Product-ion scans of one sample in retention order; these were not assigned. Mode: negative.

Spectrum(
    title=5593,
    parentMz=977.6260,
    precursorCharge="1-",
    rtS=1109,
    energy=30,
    mz_array=[78.959,117.893,140.012,196.039,264.295,267.738,283.216,283.267,327.233,480.308,529.227,790.540],
    intensity_array=[8.1,6.8,9.1,13.9,6.9,8.0,7.8,100.0,65.7,10.8,8.8,44.4]
)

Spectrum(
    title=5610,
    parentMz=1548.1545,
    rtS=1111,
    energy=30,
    mz_array=[55.288,66.094,75.427,77.862,78.959,91.806,108.211,109.388,135.997,140.012,196.039,210.710,283.237,283.266,284.269,300.405,327.233,677.104,758.306,790.538,791.536,963.021,1003.434,1163.960,1329.350,1502.906,1530.973],
    intensity_array=[7.0,8.2,6.8,9.6,9.9,20.0,7.4,7.1,8.6,8.8,10.8,9.1,9.9,100.0,14.3,9.0,76.3,10.7,9.6,33.5,33.2,9.3,10.2,9.8,10.6,10.0,10.6]
)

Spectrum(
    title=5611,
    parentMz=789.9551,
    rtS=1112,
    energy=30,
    mz_array=[59.014,78.959,140.012,196.038,229.196,283.243,283.267,327.233,462.298,480.310],
    intensity_array=[2.1,6.3,10.7,7.2,6.8,18.3,100.0,82.5,3.3,18.3]
)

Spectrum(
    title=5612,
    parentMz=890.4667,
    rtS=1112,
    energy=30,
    mz_array=[56.966,78.959,96.970,109.847,141.960,152.996,179.892,184.886,196.895,241.012,283.265,284.268,307.265,308.268,419.256,484.558,546.230,577.441,681.930,858.117],
    intensity_array=[4.3,63.5,7.1,6.4,9.8,37.5,13.8,5.9,28.1,44.8,100.0,31.7,49.4,12.6,9.1,6.3,9.0,6.5,6.1,7.1]
)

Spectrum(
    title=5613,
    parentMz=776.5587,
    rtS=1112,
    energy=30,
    mz_array=[78.959,140.012,168.043,169.046,188.947,255.233,256.236,281.249,282.253,285.257,309.280,310.283,329.249,396.860,445.424,464.313,715.576,716.579,746.100,776.556],
    intensity_array=[78.5,3.0,81.2,4.7,2.2,16.2,2.7,10.5,3.5,3.1,19.9,12.7,48.4,2.3,2.5,3.1,32.1,100.0,2.3,23.0]
)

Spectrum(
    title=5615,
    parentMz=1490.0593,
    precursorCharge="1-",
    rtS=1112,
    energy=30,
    mz_array=[140.012,279.233,280.236,283.267,284.269,327.233,361.057,539.594,551.776,698.509,790.538,791.544,1078.871],
    intensity_array=[8.9,100.0,27.1,52.0,10.7,28.2,7.6,7.5,7.5,12.1,30.7,13.3,9.3]
)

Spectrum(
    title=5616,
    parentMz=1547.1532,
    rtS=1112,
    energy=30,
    mz_array=[54.480,64.341,66.325,75.507,78.945,92.256,97.199,99.109,100.913,105.440,140.012,173.497,183.113,187.350,190.247,221.615,229.196,283.237,283.267,306.728,327.233,480.307,680.333,790.538,1260.653],
    intensity_array=[6.3,6.8,6.8,7.2,7.4,6.4,8.2,8.1,6.6,8.3,8.7,7.4,8.6,8.3,8.2,8.0,12.3,9.3,100.0,7.4,53.7,10.6,9.9,58.5,10.5]
)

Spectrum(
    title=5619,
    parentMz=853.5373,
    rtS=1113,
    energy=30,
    mz_array=[59.014,61.988,78.959,140.012,168.043,196.038,224.069,259.243,283.235,283.265,303.233,327.234,480.312,508.340,790.532,794.571],
    intensity_array=[2.8,2.0,7.4,3.5,9.3,2.0,6.6,10.0,2.7,99.6,100.0,16.0,2.6,8.7,8.1,34.9]
)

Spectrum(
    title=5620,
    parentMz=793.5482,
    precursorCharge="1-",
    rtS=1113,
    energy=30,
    mz_array=[59.013,78.959,140.012,142.016,177.063,196.038,197.042,229.197,281.248,282.251,283.266,284.245,284.270,285.248,285.274,286.275,327.234,328.236,329.240,330.242,331.264,332.267,400.391,481.313,482.315,793.550],
    intensity_array=[15.1,20.1,30.7,2.5,2.6,16.6,4.3,3.6,11.6,3.7,90.7,18.7,100.0,14.3,49.4,18.2,35.5,68.0,47.0,15.2,13.5,4.0,2.6,4.9,11.3,47.2]
)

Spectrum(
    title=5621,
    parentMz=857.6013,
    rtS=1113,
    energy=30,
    mz_array=[59.013,74.950,78.959,150.917,168.043,239.954,260.248,279.232,280.236,281.249,282.252,283.266,284.268,285.272,286.274,303.233,304.237,305.240,306.243,307.264,308.268,309.282,310.284,327.233,362.799,426.519,636.473,695.731,790.537,796.567,797.584],
    intensity_array=[7.6,3.0,17.7,3.8,14.1,3.5,7.1,35.4,17.7,40.7,22.4,100.0,78.9,33.0,6.2,62.4,75.3,48.3,6.7,55.2,32.6,31.7,22.1,39.2,3.8,4.0,4.1,3.8,27.8,18.4,80.8]
)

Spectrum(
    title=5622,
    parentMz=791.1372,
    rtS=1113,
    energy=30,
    mz_array=[59.013,78.959,140.012,196.038,229.196,283.266,284.270,327.233,328.237,480.311],
    intensity_array=[6.7,13.4,14.9,12.2,7.1,100.0,17.6,57.4,13.1,10.7]
)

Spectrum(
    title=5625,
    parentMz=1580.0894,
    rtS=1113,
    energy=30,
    mz_array=[51.251,74.185,77.106,78.955,78.959,91.807,94.451,97.667,122.486,135.229,151.347,152.996,262.458,281.250,283.265,391.906,419.259,448.096,701.510,788.536],
    intensity_array=[3.4,3.5,3.5,3.6,24.1,13.9,3.7,3.8,3.6,3.5,3.5,43.8,4.3,32.8,100.0,3.9,29.7,4.5,27.4,16.7]
)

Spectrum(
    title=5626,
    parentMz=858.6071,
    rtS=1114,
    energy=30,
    mz_array=[59.013,78.959,140.012,196.038,229.196,279.233,280.237,281.249,282.252,283.244,283.267,284.268,304.236,305.239,307.265,308.268,309.281,310.283,327.233,462.297,480.312,790.407,790.541,791.538,797.582,798.582],
    intensity_array=[2.5,5.7,14.7,8.8,6.5,2.3,2.8,2.6,3.0,16.3,100.0,8.8,3.1,5.0,5.5,2.6,2.2,2.7,69.9,2.3,10.3,2.1,45.8,2.7,2.6,7.1]
)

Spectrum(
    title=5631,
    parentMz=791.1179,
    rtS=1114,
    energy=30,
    mz_array=[59.013,78.959,140.012,196.038,229.196,283.266,284.242,284.270,327.233,328.236,480.311],
    intensity_array=[5.9,11.2,13.8,10.0,7.7,100.0,2.2,14.3,50.8,12.5,7.0]
)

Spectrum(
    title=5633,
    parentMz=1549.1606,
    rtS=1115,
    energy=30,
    mz_array=[51.025,62.089,71.657,89.047,91.808,93.635,115.179,125.211,283.268,284.269,327.233,379.648,419.117,610.580,636.081,790.528,943.244,1160.013,1205.603],
    intensity_array=[9.9,7.6,9.5,9.6,25.4,9.1,12.9,10.1,100.0,20.8,59.7,11.7,12.2,14.4,11.3,38.5,12.9,15.8,16.1]
)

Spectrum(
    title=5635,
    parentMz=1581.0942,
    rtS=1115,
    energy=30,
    mz_array=[72.838,77.815,78.959,91.770,91.805,91.812,103.529,111.756,140.012,148.702,152.996,196.037,229.195,281.249,283.244,283.266,284.267,327.233,419.257,437.266,480.315,535.666,766.770,788.544,790.539],
    intensity_array=[2.1,2.0,11.8,2.0,13.2,4.9,2.1,2.1,9.7,2.3,12.6,8.1,4.7,4.7,14.0,100.0,4.1,53.0,5.2,2.7,2.9,2.8,2.5,3.1,59.9]
)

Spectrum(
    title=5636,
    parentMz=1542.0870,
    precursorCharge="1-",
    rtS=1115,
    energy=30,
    mz_array=[53.290,55.251,56.601,66.649,69.395,69.457,75.016,75.581,76.966,78.845,91.808,113.998,164.189,168.800,244.838,283.264,327.233,329.246,437.212,455.955,525.780,541.883,790.535,978.421,1064.449,1239.055],
    intensity_array=[16.5,17.6,19.7,21.3,19.5,19.6,19.0,18.4,17.3,20.8,100.0,21.0,20.4,22.0,21.8,94.1,45.2,28.4,28.2,27.3,30.7,24.5,44.0,28.5,31.4,29.4]
)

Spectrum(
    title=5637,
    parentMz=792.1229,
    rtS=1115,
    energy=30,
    mz_array=[59.014,65.045,76.055,78.959,84.903,95.102,121.103,122.001,140.012,152.100,196.038,213.081,230.999,283.243,283.266,284.270,285.271,315.160,323.075,327.234,328.237,329.240,340.780,388.041,411.167,471.575,479.583,480.306,481.312],
    intensity_array=[4.2,2.5,2.2,10.7,2.3,2.4,2.2,2.5,18.0,2.5,15.3,3.1,2.4,13.7,100.0,82.5,5.6,2.5,2.5,44.0,57.1,3.7,2.6,2.9,2.6,2.9,3.0,4.0,10.2]
)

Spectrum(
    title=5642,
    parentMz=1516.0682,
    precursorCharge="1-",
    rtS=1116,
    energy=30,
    mz_array=[50.559,53.605,54.251,58.467,60.536,77.159,91.805,91.811,109.231,121.659,158.331,279.232,283.264,327.232,374.759,724.521,785.288,790.528,936.793,977.090,1446.321],
    intensity_array=[8.3,7.9,8.8,7.7,8.0,8.6,45.4,42.7,8.6,10.6,9.9,100.0,63.3,16.2,10.9,18.8,13.9,17.7,13.6,11.9,14.4]
)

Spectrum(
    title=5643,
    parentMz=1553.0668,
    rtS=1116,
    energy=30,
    mz_array=[91.806,91.812,132.539,135.925,140.012,183.534,243.349,283.238,283.267,327.232,328.235,684.011,777.411,790.542,791.545,792.539,1142.768],
    intensity_array=[54.8,12.9,11.1,11.1,11.1,12.7,11.7,14.5,100.0,82.7,17.9,12.5,12.5,22.7,16.7,15.8,13.7]
)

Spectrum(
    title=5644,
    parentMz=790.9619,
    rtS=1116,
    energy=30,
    mz_array=[59.013,78.959,140.012,196.038,229.196,283.243,283.266,284.268,327.233,480.306],
    intensity_array=[4.1,9.1,10.4,9.0,3.4,15.1,100.0,10.3,51.6,8.7]
)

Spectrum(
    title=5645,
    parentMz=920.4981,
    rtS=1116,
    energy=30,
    mz_array=[108.850,196.039,250.889,283.264,457.193,564.262,596.744,888.573,920.493],
    intensity_array=[58.7,78.3,59.8,98.8,96.6,100.0,68.9,69.6,93.6]
)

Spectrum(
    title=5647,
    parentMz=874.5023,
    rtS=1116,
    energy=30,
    mz_array=[89.025,165.991,212.265,283.264,303.902,315.789,327.233,480.309,620.858,627.123,790.536],
    intensity_array=[17.0,17.1,15.8,93.2,16.2,16.1,100.0,18.4,19.1,17.0,21.6]
)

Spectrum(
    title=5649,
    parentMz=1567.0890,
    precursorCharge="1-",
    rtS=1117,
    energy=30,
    mz_array=[52.045,53.918,57.981,60.227,66.118,73.474,91.807,99.241,172.292,233.373,255.233,281.248,283.265,309.279,452.564,561.482,775.543,1471.156],
    intensity_array=[7.8,7.5,7.3,9.5,8.8,10.2,11.1,10.4,10.8,11.0,13.0,100.0,57.5,40.9,9.7,12.8,65.4,12.4]
)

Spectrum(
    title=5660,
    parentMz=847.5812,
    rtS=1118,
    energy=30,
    mz_array=[61.988,136.854,143.873,186.199,186.870,279.234,284.230,705.239],
    intensity_array=[100.0,3.3,3.5,3.2,3.9,5.7,3.6,4.4]
)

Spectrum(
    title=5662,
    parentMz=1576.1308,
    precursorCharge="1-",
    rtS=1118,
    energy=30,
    mz_array=[59.013,78.959,87.843,91.810,140.012,196.038,229.195,283.266,284.268,327.233,462.299,480.309,790.540,791.536],
    intensity_array=[5.0,8.2,2.7,2.9,13.6,10.6,6.7,100.0,3.8,66.1,2.5,12.7,53.3,3.6]
)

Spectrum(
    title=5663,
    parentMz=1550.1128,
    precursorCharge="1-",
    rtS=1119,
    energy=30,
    mz_array=[54.803,55.364,78.959,86.209,90.990,91.397,91.805,91.810,96.262,102.404,140.012,140.259,146.873,158.747,283.238,283.267,327.233,330.662,790.537,963.105,1399.630,1400.098],
    intensity_array=[5.8,5.1,8.5,6.2,6.4,6.5,14.8,13.4,6.3,7.4,15.6,6.2,6.5,6.6,8.7,100.0,54.1,6.9,58.3,8.0,9.6,8.9]
)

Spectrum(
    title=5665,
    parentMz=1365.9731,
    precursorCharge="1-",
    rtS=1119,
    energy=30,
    mz_array=[96.953,137.824,245.920,435.329,441.275,474.257,541.238,575.013,777.991,849.718,869.127],
    intensity_array=[72.9,87.0,81.3,88.0,96.1,81.4,81.9,93.0,97.6,97.0,100.0]
)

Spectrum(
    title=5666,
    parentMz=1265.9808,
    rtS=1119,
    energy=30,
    mz_array=[77.881,79.993,320.088,450.180,618.108,699.186],
    intensity_array=[72.9,65.7,85.8,100.0,88.5,98.8]
)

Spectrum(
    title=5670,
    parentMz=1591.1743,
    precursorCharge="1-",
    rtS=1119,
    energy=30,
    mz_array=[64.478,67.969,75.691,142.179,255.234,258.048,279.233,280.236,281.248,283.264,744.551,873.518,977.752],
    intensity_array=[11.5,11.7,12.2,15.0,34.2,14.0,75.6,18.6,100.0,52.9,25.8,17.2,18.2]
)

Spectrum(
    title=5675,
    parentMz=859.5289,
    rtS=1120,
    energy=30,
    mz_array=[59.013,74.014,78.959,140.012,196.038,279.233,280.237,282.253,283.267,284.271,309.279,310.283,327.233,328.236,444.962,480.311,518.133,535.140,552.527,791.546],
    intensity_array=[6.3,5.4,11.3,10.7,7.6,27.7,26.5,8.6,100.0,58.1,7.6,23.2,75.2,38.2,7.6,10.2,6.7,7.2,6.6,54.5]
)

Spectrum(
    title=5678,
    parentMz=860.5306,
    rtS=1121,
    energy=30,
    mz_array=[50.053,63.985,140.012,154.083,168.886,174.982,219.131,283.264,284.269,328.236],
    intensity_array=[16.5,20.5,23.1,22.7,26.2,23.9,24.0,100.0,48.4,39.6]
)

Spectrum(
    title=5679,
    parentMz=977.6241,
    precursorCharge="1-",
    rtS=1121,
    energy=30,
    mz_array=[64.063,140.012,283.268,327.232,338.697,423.468,616.579,621.082],
    intensity_array=[12.1,19.6,100.0,69.6,14.5,15.2,16.2,18.1]
)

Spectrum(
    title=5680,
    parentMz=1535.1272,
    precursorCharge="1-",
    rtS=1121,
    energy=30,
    mz_array=[56.041,56.618,61.853,69.098,74.836,91.807,91.811,125.638,167.842,205.724,255.232,329.251,471.052,488.807,707.307,749.535,902.506,1399.449,1489.946],
    intensity_array=[15.9,16.0,15.3,16.1,21.1,100.0,19.6,21.1,19.5,21.2,23.0,25.4,23.1,21.8,24.9,33.5,27.2,22.8,29.1]
)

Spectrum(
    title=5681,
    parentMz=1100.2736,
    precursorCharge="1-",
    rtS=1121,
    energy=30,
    mz_array=[51.012,91.022,118.072,133.018,165.040,200.814,223.028,538.615],
    intensity_array=[11.5,56.6,14.7,15.7,100.0,16.2,68.6,19.3]
)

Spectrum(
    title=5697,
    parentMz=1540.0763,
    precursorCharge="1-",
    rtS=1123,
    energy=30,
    mz_array=[51.684,57.180,75.586,91.807,106.695,140.012,234.910,283.264,327.232,329.249,436.282,471.187,1397.043],
    intensity_array=[15.8,15.8,14.5,73.5,16.9,21.5,18.3,88.9,66.7,100.0,21.5,19.4,24.2]
)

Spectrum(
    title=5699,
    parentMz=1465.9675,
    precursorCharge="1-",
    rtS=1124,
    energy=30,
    mz_array=[197.195,214.064,289.361,633.228,1187.003,1452.382],
    intensity_array=[65.1,66.7,66.2,79.5,100.0,93.9]
)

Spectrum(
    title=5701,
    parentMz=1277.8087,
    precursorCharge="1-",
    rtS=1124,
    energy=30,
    mz_array=[65.005,84.908,87.009,306.084,331.901,439.735,906.328,1016.209],
    intensity_array=[48.0,60.0,90.0,100.0,61.9,73.6,80.4,75.1]
)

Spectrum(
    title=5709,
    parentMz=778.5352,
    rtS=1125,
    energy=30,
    mz_array=[78.959,140.012,168.043,196.038,255.233,269.249,282.252,285.259,329.249,718.539,778.545],
    intensity_array=[4.6,3.1,2.8,2.6,100.0,25.9,2.1,7.6,22.1,17.4,6.5]
)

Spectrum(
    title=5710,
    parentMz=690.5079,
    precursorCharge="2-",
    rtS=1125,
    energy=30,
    mz_array=[91.807,227.201,255.233,478.909,690.509],
    intensity_array=[2.6,5.1,100.0,3.6,15.2]
)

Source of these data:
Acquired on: Thermo Q Exactive Orbitrap
Method: negative mode
Run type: pooled QC
Sample: chromatography: Reversed phase; Imtakt Cadenza CD-C18 (150 x 2.1mm, 3um); sample source: Heart; treatment: Control Diet; genotype: WT
Project: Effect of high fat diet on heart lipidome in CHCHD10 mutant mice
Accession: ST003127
